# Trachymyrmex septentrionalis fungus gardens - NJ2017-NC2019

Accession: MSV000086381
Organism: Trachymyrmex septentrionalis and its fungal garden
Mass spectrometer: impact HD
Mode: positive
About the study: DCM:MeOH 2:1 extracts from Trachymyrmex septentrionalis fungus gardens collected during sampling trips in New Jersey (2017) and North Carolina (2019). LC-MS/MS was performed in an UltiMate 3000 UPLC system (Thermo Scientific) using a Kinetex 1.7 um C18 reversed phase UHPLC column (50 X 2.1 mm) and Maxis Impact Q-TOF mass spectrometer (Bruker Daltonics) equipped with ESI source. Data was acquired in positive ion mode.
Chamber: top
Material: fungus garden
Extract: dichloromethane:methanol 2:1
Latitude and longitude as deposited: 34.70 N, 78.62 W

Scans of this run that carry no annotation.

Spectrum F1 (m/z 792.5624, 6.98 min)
#1 792.563, 100
#2 184.053, 8
#3 789.573, 2
#4 736.533, 2
#5 86.066, 1
#6 612.501, 1
#7 737.540, 1
#8 789.532, 1
#9 651.521, 1
#10 630.507, 1
#11 789.453, 1
#12 195.079, 1
#13 137.036, 1
#14 97.036, 1

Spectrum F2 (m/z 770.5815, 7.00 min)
#1 290.237, 100
#2 590.515, 62
#3 308.247, 39
#4 278.236, 38
#5 572.502, 34
#6 292.252, 31
#7 291.235, 30
#8 300.278, 28
#9 591.518, 27
#10 181.140, 23
#11 376.313, 22
#12 592.525, 20
#13 574.521, 15
#14 573.505, 15
#15 94.036, 15
#16 282.266, 13
#17 392.347, 13
#18 93.040, 12

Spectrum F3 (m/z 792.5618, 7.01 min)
#1 792.562, 100
#2 184.054, 7
#3 790.558, 2
#4 736.539, 1
#5 789.469, 1
#6 789.555, 1
#7 790.502, 1

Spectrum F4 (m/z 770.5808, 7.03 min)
#1 290.236, 100
#2 590.514, 72
#3 278.235, 43
#4 308.247, 41
#5 572.503, 32
#6 292.253, 31
#7 591.515, 29
#8 300.279, 23
#9 592.523, 23
#10 291.237, 23
#11 574.520, 22
#12 181.140, 22
#13 376.317, 18
#14 93.040, 14
#15 273.210, 13
#16 261.208, 12
#17 392.345, 12
#18 310.263, 12

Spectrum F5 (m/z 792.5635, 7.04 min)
#1 792.562, 100
#2 184.054, 8
#3 790.654, 3
#4 789.607, 3
#5 789.564, 2
#6 283.250, 2
#7 313.261, 2
#8 736.554, 2
#9 790.562, 2
#10 344.270, 2
#11 265.127, 1

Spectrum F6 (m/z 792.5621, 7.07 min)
#1 792.563, 100
#2 184.054, 43
#3 790.573, 11
#4 789.539, 9
#5 790.492, 8
#6 739.551, 8
#7 609.528, 7
#8 627.540, 7
#9 184.867, 7
#10 209.100, 5

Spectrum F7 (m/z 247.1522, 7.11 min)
#1 124.062, 100
#2 148.065, 21
#3 165.092, 13
#4 107.034, 7
#5 83.028, 4
#6 189.096, 3
#7 125.066, 2

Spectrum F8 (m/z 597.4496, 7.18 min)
#1 597.449, 100
#2 312.317, 7
#3 487.375, 4
#4 311.285, 4
#5 595.383, 3
#6 595.433, 3
#7 203.051, 3
#8 265.126, 2
#9 594.587, 2
#10 488.386, 2
#11 595.605, 2
#12 595.348, 2
#13 594.480, 2

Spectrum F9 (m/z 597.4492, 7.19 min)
#1 597.447, 100
#2 487.374, 7
#3 340.347, 5
#4 312.317, 4
#5 595.297, 3
#6 594.286, 3
#7 595.375, 3
#8 311.283, 3
#9 123.015, 2
#10 594.598, 2
#11 289.133, 2
#12 594.452, 2
#13 595.462, 2
#14 488.381, 2
#15 312.287, 2

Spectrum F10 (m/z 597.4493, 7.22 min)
#1 597.448, 100
#2 487.372, 5
#3 312.314, 4
#4 340.346, 4
#5 488.383, 3
#6 311.281, 3
#7 443.346, 3
#8 594.584, 2
#9 595.391, 2
#10 208.187, 2

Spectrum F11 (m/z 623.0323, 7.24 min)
#1 623.032, 100
#2 540.004, 89
#3 477.985, 35
#4 558.014, 31
#5 475.989, 24
#6 393.964, 20
#7 455.983, 16
#8 413.971, 14
#9 331.944, 12
#10 415.967, 12
#11 351.950, 8
#12 541.007, 8
#13 289.931, 6
#14 457.978, 6
#15 269.923, 5
#16 353.945, 5
#17 125.966, 4
#18 287.936, 4

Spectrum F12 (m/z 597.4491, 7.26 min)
#1 597.448, 100
#2 312.317, 8
#3 487.375, 6
#4 311.279, 4
#5 595.388, 4
#6 283.258, 3
#7 595.458, 3
#8 197.064, 3

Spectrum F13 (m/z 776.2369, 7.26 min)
#1 355.062, 100
#2 299.051, 52
#3 356.062, 43
#4 359.021, 36
#5 371.093, 35
#6 285.000, 29
#7 223.046, 29
#8 357.060, 23
#9 429.085, 21
#10 372.095, 15
#11 225.026, 15
#12 341.008, 13
#13 300.051, 13
#14 301.049, 12
#15 360.018, 12
#16 297.070, 11
#17 431.079, 10
#18 149.023, 9

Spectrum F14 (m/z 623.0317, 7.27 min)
#1 623.032, 100
#2 540.004, 94
#3 477.986, 40
#4 558.015, 36
#5 393.964, 24
#6 475.991, 20
#7 455.982, 19
#8 331.946, 15
#9 415.966, 14
#10 413.971, 14
#11 351.951, 11
#12 541.009, 9
#13 289.932, 7
#14 373.956, 6
#15 457.979, 6
#16 353.947, 6
#17 290.916, 5
#18 395.961, 5

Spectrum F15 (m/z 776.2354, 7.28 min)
#1 355.061, 100
#2 299.051, 36
#3 356.062, 36
#4 359.019, 33
#5 371.094, 30
#6 223.048, 30
#7 284.999, 20
#8 429.085, 20
#9 357.060, 16
#10 300.053, 15
#11 430.086, 14
#12 360.023, 13
#13 225.029, 12
#14 167.034, 11
#15 297.071, 10
#16 341.009, 10
#17 372.094, 8
#18 361.018, 8

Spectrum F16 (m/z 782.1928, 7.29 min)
#1 782.190, 100
#2 357.060, 14
#3 355.061, 14
#4 356.061, 13
#5 223.047, 9
#6 358.059, 9
#7 299.052, 7
#8 301.047, 6
#9 300.046, 6
#10 286.998, 5
#11 371.092, 4
#12 302.048, 4
#13 360.018, 4
#14 374.088, 4
#15 359.023, 4
#16 431.080, 4
#17 361.019, 4
#18 359.058, 4

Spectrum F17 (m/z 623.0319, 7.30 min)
#1 540.005, 100
#2 623.032, 94
#3 477.986, 37
#4 558.016, 32
#5 475.990, 22
#6 393.965, 19
#7 455.982, 19
#8 413.970, 17
#9 415.965, 13
#10 331.945, 11
#11 541.008, 9
#12 457.980, 8
#13 351.954, 8
#14 289.930, 5
#15 269.924, 5
#16 373.956, 5
#17 353.949, 5
#18 395.960, 5

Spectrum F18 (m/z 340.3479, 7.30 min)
#1 340.348, 100
#2 256.248, 15
#3 338.277, 7
#4 102.064, 6
#5 338.334, 6
#6 97.036, 6
#7 135.093, 5
#8 121.075, 4
#9 114.063, 4
#10 107.059, 4
#11 88.046, 4
#12 83.057, 4
#13 100.047, 4
#14 95.053, 4
#15 338.163, 4
#16 69.036, 3
#17 93.039, 3

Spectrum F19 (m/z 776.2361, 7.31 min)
#1 355.061, 100
#2 299.051, 49
#3 359.020, 39
#4 223.048, 34
#5 356.061, 29
#6 371.093, 28
#7 284.998, 25
#8 429.085, 23
#9 357.062, 18
#10 360.020, 16
#11 300.049, 15
#12 225.029, 10
#13 281.039, 10
#14 341.008, 10
#15 430.084, 10
#16 167.035, 10
#17 372.092, 9
#18 361.018, 9

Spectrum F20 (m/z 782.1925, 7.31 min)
#1 782.188, 100
#2 357.058, 19
#3 356.063, 13
#4 431.083, 8
#5 355.065, 7
#6 300.055, 7
#7 224.051, 6
#8 359.017, 6
#9 225.041, 6
#10 358.054, 6
#11 372.087, 5
#12 301.043, 5
#13 779.660, 5
#14 303.049, 5
#15 423.354, 5
#16 359.055, 5
#17 286.991, 4
#18 299.054, 4

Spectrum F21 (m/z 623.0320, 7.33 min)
#1 540.004, 100
#2 623.032, 95
#3 477.986, 38
#4 558.016, 32
#5 393.964, 25
#6 475.990, 21
#7 455.984, 19
#8 413.973, 13
#9 331.945, 13
#10 415.967, 12
#11 541.008, 9
#12 351.952, 7
#13 457.979, 6
#14 289.931, 6
#15 269.924, 5
#16 333.940, 5
#17 353.949, 4
#18 290.916, 4

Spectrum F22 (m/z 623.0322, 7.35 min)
#1 540.004, 100
#2 623.032, 100
#3 477.986, 35
#4 558.016, 32
#5 393.964, 24
#6 475.990, 20
#7 455.984, 20
#8 413.972, 15
#9 331.944, 12
#10 415.967, 11
#11 541.009, 10
#12 351.954, 9
#13 289.930, 7
#14 353.949, 7
#15 457.979, 5
#16 478.982, 5
#17 269.924, 5
#18 287.936, 4

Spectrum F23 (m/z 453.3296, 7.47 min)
#1 187.017, 100
#2 453.330, 18
#3 188.023, 18
#4 451.497, 9
#5 451.196, 8
#6 237.094, 7
#7 408.450, 7
#8 433.255, 7
#9 167.088, 6
#10 209.173, 6

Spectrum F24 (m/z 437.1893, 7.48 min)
#1 437.187, 100
#2 435.239, 9
#3 173.001, 8
#4 123.016, 8
#5 435.334, 6
#6 123.090, 6
#7 435.199, 5
#8 434.211, 5

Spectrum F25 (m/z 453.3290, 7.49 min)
#1 187.018, 100
#2 188.021, 15
#3 451.493, 12
#4 205.029, 5
#5 137.036, 5
#6 123.092, 5
#7 226.199, 5
#8 451.274, 4

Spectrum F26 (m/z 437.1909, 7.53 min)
#1 437.190, 100
#2 435.225, 12
#3 173.001, 9
#4 193.068, 7
#5 100.085, 6
#6 237.093, 6
#7 435.359, 5
#8 209.059, 5

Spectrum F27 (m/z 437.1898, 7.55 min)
#1 437.186, 100
#2 435.359, 10
#3 237.094, 9
#4 435.226, 9
#5 435.190, 7
#6 197.060, 6
#7 435.262, 5
#8 251.086, 5

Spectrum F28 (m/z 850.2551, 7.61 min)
#1 355.061, 100
#2 371.094, 32
#3 299.051, 31
#4 356.062, 30
#5 359.022, 30
#6 429.083, 21
#7 223.048, 21
#8 357.063, 19
#9 284.996, 15
#10 445.115, 14
#11 430.081, 14
#12 372.093, 13
#13 360.022, 12
#14 297.073, 9
#15 300.052, 8
#16 446.116, 8
#17 281.037, 7
#18 225.028, 7

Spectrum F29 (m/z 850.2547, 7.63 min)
#1 355.062, 100
#2 371.094, 35
#3 299.050, 34
#4 359.021, 31
#5 356.062, 30
#6 429.083, 27
#7 357.059, 25
#8 223.048, 17
#9 284.997, 15
#10 360.018, 12
#11 372.093, 12
#12 445.113, 11
#13 281.038, 10
#14 373.087, 9
#15 297.071, 9
#16 225.027, 8
#17 430.081, 7
#18 361.017, 7

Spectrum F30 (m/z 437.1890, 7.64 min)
#1 437.189, 100
#2 181.067, 11
#3 435.207, 6
#4 172.997, 5

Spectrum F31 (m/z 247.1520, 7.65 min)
#1 124.061, 100
#2 148.064, 28
#3 165.093, 12
#4 107.032, 9
#5 125.065, 6
#6 83.029, 5
#7 189.094, 2

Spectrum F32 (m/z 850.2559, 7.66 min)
#1 355.061, 100
#2 371.092, 37
#3 299.050, 35
#4 356.062, 33
#5 359.020, 29
#6 429.082, 24
#7 223.047, 18
#8 357.058, 16
#9 430.084, 12
#10 281.038, 11
#11 360.020, 10
#12 284.997, 10
#13 372.092, 9
#14 297.071, 9
#15 373.087, 9
#16 341.008, 8
#17 300.050, 8
#18 445.115, 7

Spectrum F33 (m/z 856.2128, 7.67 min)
#1 856.210, 100
#2 356.063, 36
#3 357.059, 32
#4 355.059, 31
#5 359.020, 19
#6 358.060, 19
#7 299.051, 15
#8 430.085, 12
#9 361.016, 12
#10 371.094, 12
#11 301.047, 10
#12 300.056, 10
#13 431.083, 9
#14 432.073, 9
#15 360.020, 9
#16 225.045, 9
#17 224.048, 9
#18 372.093, 8

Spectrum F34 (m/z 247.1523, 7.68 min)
#1 124.062, 100
#2 148.064, 23
#3 107.032, 11
#4 165.091, 7
#5 125.060, 4
#6 83.030, 4
#7 189.092, 3
#8 149.068, 2
#9 247.154, 2

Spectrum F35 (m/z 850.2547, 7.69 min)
#1 355.062, 100
#2 359.021, 34
#3 299.049, 33
#4 356.062, 33
#5 371.093, 28
#6 429.086, 25
#7 284.999, 17
#8 223.049, 17
#9 357.060, 17
#10 300.052, 15
#11 445.113, 12
#12 373.085, 12
#13 360.023, 10
#14 225.030, 10
#15 281.037, 10
#16 167.035, 8
#17 372.089, 8
#18 430.085, 8

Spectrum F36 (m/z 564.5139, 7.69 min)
#1 564.513, 100
#2 310.298, 8
#3 311.286, 7
#4 284.283, 7
#5 282.267, 6
#6 561.392, 6
#7 561.451, 4
#8 562.413, 4
#9 283.255, 3
#10 142.135, 3
#11 506.307, 2
#12 225.093, 2
#13 69.039, 2
#14 562.531, 2
#15 299.294, 2
#16 312.315, 2
#17 561.303, 2
#18 149.110, 2

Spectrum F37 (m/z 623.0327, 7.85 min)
#1 540.006, 100
#2 623.031, 98
#3 477.986, 38
#4 558.016, 33
#5 475.990, 24
#6 393.963, 21
#7 455.985, 19
#8 413.972, 17
#9 331.944, 15
#10 415.968, 13
#11 351.949, 10
#12 289.932, 9
#13 541.010, 8
#14 353.945, 6
#15 457.980, 6
#16 290.920, 5
#17 333.943, 5
#18 287.936, 5

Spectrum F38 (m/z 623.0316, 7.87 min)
#1 540.004, 100
#2 623.032, 90
#3 477.986, 40
#4 558.014, 27
#5 393.964, 24
#6 475.990, 17
#7 415.967, 16
#8 455.984, 16
#9 351.950, 12
#10 413.970, 12
#11 541.007, 10
#12 331.947, 8
#13 457.980, 6
#14 289.931, 5
#15 353.949, 5
#16 269.924, 5
#17 478.982, 4
#18 559.018, 4

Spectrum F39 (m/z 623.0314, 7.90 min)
#1 540.003, 100
#2 623.033, 78
#3 477.984, 42
#4 558.014, 28
#5 393.963, 24
#6 475.989, 21
#7 455.984, 18
#8 415.966, 17
#9 413.968, 14
#10 331.944, 14
#11 457.982, 9
#12 351.952, 8
#13 541.007, 8
#14 289.931, 8
#15 373.962, 5
#16 559.017, 5
#17 329.949, 5
#18 291.927, 5

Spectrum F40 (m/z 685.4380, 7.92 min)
#1 685.437, 100
#2 683.627, 10
#3 682.590, 7
#4 683.573, 6
#5 305.085, 5
#6 664.605, 5
#7 683.416, 5

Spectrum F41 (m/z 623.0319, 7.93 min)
#1 623.032, 100
#2 540.003, 94
#3 477.986, 41
#4 558.016, 34
#5 393.964, 24
#6 475.990, 19
#7 455.983, 19
#8 413.971, 15
#9 415.966, 13
#10 351.953, 11
#11 541.008, 11
#12 331.944, 11
#13 457.977, 6
#14 289.930, 6
#15 329.950, 5
#16 373.956, 5
#17 287.938, 5
#18 291.927, 5

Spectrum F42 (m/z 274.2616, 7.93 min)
#1 274.262, 100
#2 256.250, 27
#3 272.244, 12
#4 106.057, 12
#5 88.044, 10
#6 254.234, 9
#7 102.063, 6
#8 230.233, 6
#9 228.212, 5
#10 212.221, 5
#11 108.036, 5
#12 100.046, 5

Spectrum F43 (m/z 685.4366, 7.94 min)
#1 685.435, 100
#2 683.567, 6
#3 683.384, 5
#4 683.443, 4
#5 217.103, 4

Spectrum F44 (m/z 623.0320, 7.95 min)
#1 623.032, 100
#2 540.004, 96
#3 477.986, 40
#4 558.016, 31
#5 393.965, 24
#6 475.990, 24
#7 455.984, 16
#8 415.967, 14
#9 413.972, 14
#10 331.945, 13
#11 541.008, 9
#12 351.954, 8
#13 457.979, 8
#14 289.931, 7
#15 373.957, 6
#16 353.946, 6
#17 291.927, 5
#18 391.972, 5

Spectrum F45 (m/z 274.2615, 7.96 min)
#1 274.260, 100
#2 256.248, 25
#3 106.060, 13
#4 88.045, 8
#5 254.235, 6
#6 100.047, 6
#7 102.063, 6
#8 212.218, 5
#9 70.032, 5
#10 257.250, 5

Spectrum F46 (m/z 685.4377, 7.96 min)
#1 685.439, 100
#2 683.631, 6
#3 683.598, 5
#4 682.602, 4
#5 683.549, 4
#6 195.082, 3
#7 282.270, 3
#8 300.281, 3

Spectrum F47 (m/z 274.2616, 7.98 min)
#1 274.261, 100
#2 256.250, 16
#3 106.058, 14
#4 88.044, 10
#5 148.064, 8
#6 257.251, 6
#7 254.236, 6
#8 272.248, 4
#9 102.065, 4

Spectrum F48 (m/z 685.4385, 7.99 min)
#1 685.438, 100
#2 683.591, 8
#3 682.572, 5
#4 682.627, 5
#5 193.064, 4

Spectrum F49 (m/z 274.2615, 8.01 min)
#1 274.261, 100
#2 256.250, 26
#3 254.232, 13
#4 88.046, 10
#5 272.245, 7
#6 212.223, 7
#7 106.060, 6
#8 230.233, 6
#9 100.045, 5
#10 257.255, 5
#11 102.061, 5

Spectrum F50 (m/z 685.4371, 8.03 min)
#1 685.436, 100
#2 683.415, 5
#3 282.269, 4
#4 683.547, 4
#5 683.662, 3
#6 325.149, 3

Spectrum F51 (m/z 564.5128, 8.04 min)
#1 564.512, 100
#2 142.136, 4
#3 561.395, 2
#4 312.318, 2
#5 311.290, 2
#6 284.279, 2
#7 562.390, 2
#8 224.185, 1
#9 283.260, 1
#10 123.017, 1
#11 546.503, 1
#12 227.164, 1
#13 562.558, 1
#14 437.209, 1
#15 90.948, 1
#16 295.136, 1

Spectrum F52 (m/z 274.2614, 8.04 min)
#1 274.261, 100
#2 256.251, 19
#3 106.058, 7
#4 212.219, 7
#5 230.228, 6
#6 102.061, 5
#7 254.232, 4
#8 125.069, 4
#9 257.249, 4

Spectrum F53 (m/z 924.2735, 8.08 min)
#1 355.061, 100
#2 371.094, 55
#3 359.020, 39
#4 429.085, 37
#5 356.063, 34
#6 299.051, 33
#7 372.096, 24
#8 357.060, 19
#9 223.048, 18
#10 430.084, 15
#11 446.119, 14
#12 297.070, 13
#13 445.116, 13
#14 281.038, 13
#15 284.997, 12
#16 341.007, 10
#17 431.085, 10
#18 360.021, 10

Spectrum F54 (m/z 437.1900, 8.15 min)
#1 437.188, 100
#2 435.218, 9
#3 435.262, 5
#4 377.142, 4
#5 193.072, 4

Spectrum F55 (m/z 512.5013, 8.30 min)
#1 256.251, 100
#2 283.251, 99
#3 512.501, 90
#4 257.255, 24
#5 284.252, 18
#6 274.261, 10
#7 228.217, 10
#8 311.281, 9
#9 251.114, 6
#10 293.125, 6
#11 237.091, 6
#12 181.061, 5
#13 197.065, 5

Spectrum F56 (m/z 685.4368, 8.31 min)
#1 685.438, 100
#2 683.609, 1

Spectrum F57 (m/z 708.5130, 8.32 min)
#1 551.330, 100
#2 495.264, 89
#3 607.391, 87
#4 663.455, 65
#5 664.454, 42
#6 552.332, 40
#7 608.396, 32
#8 496.265, 26
#9 553.337, 15
#10 439.201, 13
#11 665.463, 11
#12 437.194, 9
#13 497.270, 7
#14 609.389, 7
#15 706.647, 7
#16 383.136, 5
#17 706.463, 4

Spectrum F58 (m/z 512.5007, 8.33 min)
#1 283.252, 100
#2 512.501, 98
#3 256.250, 92
#4 284.255, 26
#5 257.251, 17
#6 228.215, 11
#7 274.261, 11
#8 102.061, 11
#9 311.290, 8
#10 193.067, 7
#11 251.115, 6
#12 509.312, 6
#13 137.034, 6
#14 237.093, 6
#15 509.257, 5

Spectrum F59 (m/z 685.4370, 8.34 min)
#1 685.437, 100
#2 685.548, 1

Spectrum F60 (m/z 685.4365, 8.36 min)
#1 685.437, 100

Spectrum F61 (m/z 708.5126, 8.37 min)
#1 607.389, 100
#2 551.325, 97
#3 495.263, 92
#4 663.454, 78
#5 608.397, 51
#6 552.331, 45
#7 664.459, 36
#8 496.262, 28
#9 665.464, 11
#10 609.394, 10
#11 439.197, 9
#12 497.268, 6
#13 553.338, 6
#14 706.596, 6
#15 440.198, 5
#16 705.517, 5
#17 551.262, 3
#18 688.475, 3

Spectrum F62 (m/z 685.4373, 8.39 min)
#1 685.437, 100

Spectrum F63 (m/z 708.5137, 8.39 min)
#1 551.327, 100
#2 607.391, 85
#3 495.263, 65
#4 663.455, 57
#5 608.394, 38
#6 552.329, 33
#7 664.456, 31
#8 496.265, 25
#9 439.201, 15
#10 553.332, 9
#11 665.458, 9
#12 609.397, 6
#13 497.276, 5
#14 706.614, 4
#15 440.210, 4
#16 383.139, 3
#17 708.519, 3
#18 437.185, 2

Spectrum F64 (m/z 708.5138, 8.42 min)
#1 551.327, 100
#2 607.391, 98
#3 495.262, 94
#4 663.454, 61
#5 552.330, 42
#6 496.266, 35
#7 608.393, 35
#8 664.460, 31
#9 439.199, 24
#10 665.455, 9
#11 609.399, 8
#12 497.274, 8
#13 553.332, 7
#14 708.515, 3
#15 383.133, 3
#16 706.620, 2
#17 440.198, 2
#18 610.405, 2

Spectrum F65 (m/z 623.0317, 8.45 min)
#1 623.030, 100
#2 540.004, 79
#3 477.987, 32
#4 558.013, 25
#5 455.984, 18
#6 475.990, 18
#7 393.964, 17
#8 413.971, 15
#9 331.947, 11
#10 289.933, 10
#11 415.966, 9
#12 541.004, 8
#13 351.953, 6
#14 620.428, 5
#15 457.978, 4
#16 287.936, 4
#17 291.929, 4
#18 311.940, 4

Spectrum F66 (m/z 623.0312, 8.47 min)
#1 540.005, 100
#2 623.032, 87
#3 477.986, 28
#4 475.989, 25
#5 558.015, 25
#6 455.982, 18
#7 393.963, 17
#8 331.947, 13
#9 413.972, 12
#10 541.009, 9
#11 415.967, 8
#12 274.920, 6
#13 287.936, 6
#14 289.931, 6
#15 457.975, 5
#16 351.953, 5
#17 478.982, 5
#18 349.949, 4

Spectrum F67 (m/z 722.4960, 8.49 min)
#1 685.438, 100
#2 686.441, 31
#3 551.326, 10
#4 607.391, 9
#5 495.263, 8
#6 663.455, 6
#7 552.331, 4
#8 608.393, 4
#9 496.268, 3
#10 664.464, 2

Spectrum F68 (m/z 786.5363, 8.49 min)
#1 124.061, 100
#2 607.390, 25
#3 551.327, 21
#4 663.455, 19
#5 495.262, 19
#6 125.064, 13
#7 552.335, 9
#8 664.460, 9
#9 608.394, 8
#10 496.270, 7
#11 784.126, 5
#12 439.185, 3
#13 122.075, 3
#14 784.633, 3
#15 237.097, 3
#16 131.062, 2
#17 126.046, 2
#18 437.200, 2

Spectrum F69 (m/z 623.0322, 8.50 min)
#1 623.031, 100
#2 540.004, 89
#3 477.986, 40
#4 558.017, 24
#5 393.963, 23
#6 475.991, 21
#7 455.985, 19
#8 413.972, 15
#9 331.944, 13
#10 415.968, 13
#11 351.952, 11
#12 457.982, 9
#13 541.014, 8
#14 478.982, 6
#15 620.435, 6
#16 290.920, 5
#17 289.929, 5
#18 269.924, 4

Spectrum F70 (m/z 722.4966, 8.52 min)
#1 685.438, 100
#2 686.439, 31
#3 495.263, 11
#4 551.326, 10
#5 607.391, 9
#6 663.454, 5
#7 552.329, 5
#8 496.265, 5
#9 608.395, 3
#10 664.448, 2
#11 687.442, 2

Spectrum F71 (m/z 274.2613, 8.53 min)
#1 274.263, 100
#2 256.250, 12
#3 106.058, 12
#4 88.046, 10
#5 212.221, 8
#6 254.233, 7
#7 230.125, 6
#8 255.241, 5
#9 86.030, 5

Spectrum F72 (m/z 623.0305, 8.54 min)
#1 623.031, 100
#2 540.004, 98
#3 558.015, 40
#4 477.986, 36
#5 393.963, 22
#6 475.993, 20
#7 455.983, 15
#8 415.964, 14
#9 331.946, 13
#10 413.970, 11
#11 351.955, 10
#12 541.007, 8
#13 311.943, 7
#14 395.961, 6
#15 416.957, 6
#16 621.318, 6
#17 289.934, 6
#18 353.947, 6

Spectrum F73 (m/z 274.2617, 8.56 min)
#1 274.261, 100
#2 256.252, 17
#3 254.235, 12
#4 106.059, 9
#5 88.045, 9
#6 230.126, 6
#7 70.033, 5
#8 129.045, 4

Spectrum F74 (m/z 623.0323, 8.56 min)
#1 623.032, 100
#2 540.003, 75
#3 558.014, 30
#4 477.986, 27
#5 475.991, 19
#6 415.968, 17
#7 393.965, 15
#8 455.981, 15
#9 413.970, 12
#10 541.005, 8
#11 351.954, 7
#12 333.939, 6
#13 329.949, 5
#14 287.932, 5
#15 352.945, 4
#16 331.941, 4
#17 395.964, 4
#18 353.947, 4
